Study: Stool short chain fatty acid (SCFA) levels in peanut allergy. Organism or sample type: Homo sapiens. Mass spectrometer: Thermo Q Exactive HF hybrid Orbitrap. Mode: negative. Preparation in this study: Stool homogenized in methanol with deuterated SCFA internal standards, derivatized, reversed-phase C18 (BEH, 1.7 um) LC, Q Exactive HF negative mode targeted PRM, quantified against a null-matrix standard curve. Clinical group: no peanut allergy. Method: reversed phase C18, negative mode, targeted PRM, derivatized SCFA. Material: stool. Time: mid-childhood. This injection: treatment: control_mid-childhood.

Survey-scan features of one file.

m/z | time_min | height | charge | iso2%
247.0319 | 4.02 | 2.7e4 | - | -
334.1210 | 4.02 | 2.3e4 | - | -
234.0520 | 4.02 | 2.2e4 | - | -
366.1773 | 4.02 | 2.2e4 | - | -
222.0883 | 4.02 | 2.1e4 | - | -
343.1051 | 4.02 | 1.8e4 | - | -
315.0739 | 4.02 | 1.4e4 | - | -
208.0724 | 4.02 | 1.0e4 | - | -
236.9990 | 4.02 | 8.8e3 | - | -
267.0099 | 4.03 | 9.2e3 | - | -
300.9193 | 4.04 | 8.2e3 | - | -
194.9053 | 4.06 | 2.3e4 | - | -
334.8807 | 4.06 | 2.3e4 | - | -
258.8568 | 4.06 | 1.7e4 | - | -
396.8913 | 4.06 | 1.7e4 | - | -
406.8469 | 4.06 | 1.5e4 | - | -
172.8313 | 4.06 | 8.9e3 | - | -
474.8346 | 4.06 | 8.6e3 | - | -
388.8007 | 4.07 | 2.4e4 | - | -
256.8220 | 4.07 | 7.8e3 | - | -
320.8710 | 4.07 | 7.2e3 | - | -
235.8631 | 4.07 | 2.1e4 | - | -
310.8645 | 4.07 | 1.1e4 | - | -
258.8190 | 4.07 | 9.8e3 | - | -
306.9094 | 4.07 | 7.0e3 | - | -
320.8645 | 4.08 | 2.0e4 | - | -
211.9179 | 4.08 | 1.6e4 | - | -
194.9325 | 4.08 | 1.6e4 | - | -
288.8590 | 4.08 | 1.1e4 | - | -
192.9759 | 4.08 | 9.0e3 | - | -
308.8903 | 4.08 | 8.5e3 | - | -
187.8938 | 4.08 | 8.1e3 | - | -
166.8938 | 4.08 | 2.3e4 | - | -
294.8308 | 4.08 | 1.9e4 | - | -
193.9261 | 4.08 | 1.9e4 | - | -
175.9297 | 4.08 | 1.6e4 | - | -
269.8451 | 4.08 | 1.4e4 | - | -
323.8728 | 4.08 | 1.3e4 | - | -
210.9208 | 4.08 | 6.5e3 | - | -
358.8414 | 4.09 | 2.2e4 | - | -
154.8678 | 4.09 | 1.6e4 | - | -
263.8555 | 4.09 | 1.4e4 | - | -
189.8505 | 4.09 | 1.0e4 | - | -
244.9002 | 4.09 | 9.5e3 | - | -
159.9810 | 4.09 | 8.5e3 | - | -
266.9479 | 4.09 | 8.3e3 | - | -
257.8465 | 4.10 | 1.3e4 | - | -
286.8413 | 4.10 | 1.2e4 | - | -
183.9126 | 4.10 | 1.1e4 | - | -
334.8425 | 4.10 | 9.1e3 | - | -
206.8427 | 4.10 | 8.4e3 | - | -
240.0625 | 4.10 | 6.9e3 | - | -
332.8469 | 4.10 | 2.0e4 | - | -
220.9498 | 4.10 | 1.3e4 | - | -
311.8751 | 4.10 | 1.1e4 | - | -
236.8574 | 4.10 | 8.5e3 | - | -
317.9452 | 4.11 | 2.0e4 | - | -
387.8341 | 4.11 | 1.9e4 | - | -
186.8921 | 4.11 | 1.7e4 | - | -
325.8443 | 4.11 | 1.3e4 | - | -
240.9027 | 4.11 | 1.3e4 | - | -
280.8250 | 4.11 | 1.2e4 | - | -
242.8745 | 4.11 | 1.1e4 | - | -
327.8436 | 4.11 | 1.0e4 | - | -
236.0013 | 4.11 | 6.7e3 | - | -
314.8742 | 4.11 | 1.7e4 | - | -
252.8835 | 4.11 | 1.6e4 | - | -
259.8971 | 4.11 | 1.5e4 | - | -
198.8943 | 4.11 | 1.3e4 | - | -
161.9128 | 4.11 | 1.3e4 | - | -
267.8870 | 4.11 | 1.2e4 | - | -
301.8047 | 4.11 | 1.2e4 | - | -
353.8570 | 4.11 | 1.1e4 | - | -
211.9141 | 4.11 | 1.1e4 | - | -
300.9193 | 4.11 | 8.9e3 | - | -
357.8389 | 4.11 | 8.6e3 | - | -
176.8586 | 4.11 | 7.9e3 | - | -
156.8649 | 4.11 | 7.3e3 | - | -
200.8803 | 4.12 | 1.7e4 | - | -
390.8747 | 4.12 | 1.1e4 | - | -
375.8625 | 4.12 | 9.6e3 | - | -
209.9291 | 4.12 | 8.4e3 | - | -
340.8597 | 4.12 | 2.4e4 | - | -
321.9037 | 4.12 | 1.9e4 | - | -
230.9087 | 4.12 | 1.8e4 | - | -
318.8751 | 4.12 | 1.5e4 | - | -
306.8592 | 4.12 | 1.4e4 | - | -
445.8317 | 4.12 | 1.1e4 | - | -
220.8488 | 4.12 | 2.2e4 | - | -
171.9462 | 4.12 | 2.1e4 | - | -
330.8994 | 4.12 | 2.0e4 | - | -
243.9262 | 4.12 | 1.5e4 | - | -
397.8261 | 4.12 | 1.4e4 | - | -
381.7871 | 4.12 | 1.3e4 | - | -
150.9154 | 4.12 | 1.1e4 | - | -
157.9304 | 4.12 | 1.0e4 | - | -
161.9249 | 4.12 | 9.2e3 | - | -
241.9135 | 4.12 | 9.0e3 | - | -
200.8584 | 4.12 | 7.3e3 | - | -
208.8244 | 4.13 | 2.3e4 | - | -
379.8211 | 4.13 | 1.9e4 | - | -
266.8548 | 4.13 | 1.8e4 | - | -
366.8699 | 4.13 | 1.6e4 | - | -
416.8470 | 4.13 | 1.5e4 | - | -
321.9426 | 4.13 | 1.4e4 | - | -
155.9306 | 4.13 | 1.3e4 | - | -
200.8895 | 4.13 | 1.1e4 | - | -
342.8434 | 4.13 | 1.0e4 | - | -
327.8596 | 4.13 | 9.7e3 | - | -
323.9008 | 4.13 | 8.1e3 | - | -
367.8153 | 4.13 | 7.1e3 | - | -
195.9241 | 4.13 | 2.1e4 | - | -
312.8336 | 4.13 | 1.3e4 | - | -
291.8747 | 4.13 | 1.2e4 | - | -
346.8020 | 4.13 | 1.1e4 | - | -
385.8338 | 4.13 | 8.8e3 | - | -
369.8613 | 4.13 | 8.5e3 | - | -
228.9939 | 4.13 | 7.6e3 | - | -
235.8507 | 4.13 | 7.3e3 | - | -
233.8560 | 4.14 | 2.2e4 | - | -
342.8552 | 4.14 | 2.0e4 | - | -
150.9335 | 4.14 | 1.8e4 | - | -
320.8910 | 4.14 | 1.5e4 | - | -
266.8729 | 4.14 | 1.3e4 | - | -
264.8892 | 4.14 | 8.9e3 | - | -
243.9468 | 4.14 | 8.6e3 | - | -
209.9185 | 4.14 | 2.5e4 | - | -
172.9572 | 4.14 | 2.3e4 | - | -
278.8533 | 4.14 | 1.5e4 | - | -
214.8590 | 4.14 | 1.2e4 | - | -
330.8388 | 4.14 | 1.2e4 | - | -
307.8611 | 4.14 | 9.8e3 | - | -
308.8751 | 4.14 | 9.7e3 | - | -
299.8279 | 4.15 | 2.0e4 | - | -
204.9365 | 4.15 | 1.3e4 | - | -
242.8745 | 4.15 | 1.2e4 | - | -
196.9465 | 4.15 | 9.4e3 | - | -
357.8576 | 4.15 | 1.9e4 | - | -
292.9090 | 4.15 | 1.3e4 | - | -
324.8823 | 4.15 | 1.1e4 | - | -
307.1050 | 4.15 | 1.1e4 | - | -
166.9425 | 4.15 | 9.8e3 | - | -
236.0012 | 4.15 | 8.4e3 | - | -
319.8878 | 4.15 | 6.8e3 | - | -
383.8572 | 4.15 | 1.1e4 | - | -
193.8150 | 4.15 | 9.8e3 | - | -
171.8300 | 4.16 | 2.6e4 | - | -
378.7787 | 4.16 | 2.6e4 | - | -
195.9066 | 4.16 | 1.6e4 | - | -
233.9991 | 4.16 | 1.5e4 | - | -
299.9909 | 4.16 | 1.2e4 | - | -
172.8706 | 4.16 | 1.1e4 | - | -
254.8801 | 4.16 | 1.1e4 | - | -
354.8581 | 4.16 | 8.8e3 | - | -
269.9817 | 4.16 | 8.3e3 | - | -
169.9067 | 4.16 | 8.3e3 | - | -
345.8645 | 4.16 | 8.0e3 | - | -
291.0076 | 4.16 | 8.0e3 | - | -
207.7831 | 4.16 | 6.8e3 | - | -
392.8465 | 4.16 | 1.5e4 | - | -
186.9137 | 4.16 | 1.3e4 | - | -
307.9165 | 4.16 | 1.2e4 | - | -
154.8976 | 4.16 | 1.0e4 | - | -
272.9249 | 4.16 | 1.0e4 | - | -
334.8425 | 4.16 | 9.5e3 | - | -
333.9295 | 4.16 | 8.4e3 | - | -
336.8909 | 4.16 | 8.3e3 | - | -
185.0061 | 4.16 | 7.9e3 | - | -
322.8634 | 4.16 | 7.1e3 | - | -
276.9917 | 4.16 | 6.6e3 | - | -
184.8966 | 4.17 | 2.2e4 | - | -
207.8772 | 4.17 | 2.1e4 | - | -
301.8239 | 4.17 | 1.1e4 | - | -
308.8902 | 4.17 | 1.1e4 | - | -
176.9514 | 4.17 | 8.1e3 | - | -
199.8505 | 4.17 | 1.4e4 | - | -
253.8193 | 4.17 | 1.3e4 | - | -
181.9313 | 4.17 | 8.9e3 | - | -
248.9186 | 4.17 | 8.6e3 | - | -
384.9357 | 4.17 | 8.1e3 | - | -
229.9876 | 4.17 | 8.0e3 | - | -
252.9959 | 4.17 | 6.5e3 | - | -
353.8564 | 4.18 | 1.5e4 | - | -
247.8854 | 4.18 | 9.1e3 | - | -
253.9035 | 4.18 | 8.1e3 | - | -
236.8777 | 4.18 | 2.2e4 | - | -
379.8396 | 4.18 | 1.5e4 | - | -
227.9011 | 4.18 | 9.8e3 | - | -
218.8657 | 4.18 | 9.8e3 | - | -
287.7760 | 4.18 | 9.2e3 | - | -
173.8848 | 4.18 | 5.7e3 | - | -
268.8685 | 4.19 | 1.1e4 | - | -
223.8477 | 4.19 | 1.8e4 | - | -
195.9271 | 4.19 | 1.5e4 | - | -
342.8433 | 4.19 | 1.2e4 | - | -
237.9074 | 4.19 | 1.2e4 | - | -
243.9468 | 4.19 | 1.2e4 | - | -
239.8870 | 4.19 | 1.1e4 | - | -
228.9938 | 4.19 | 8.9e3 | - | -
276.9222 | 4.19 | 7.5e3 | - | -
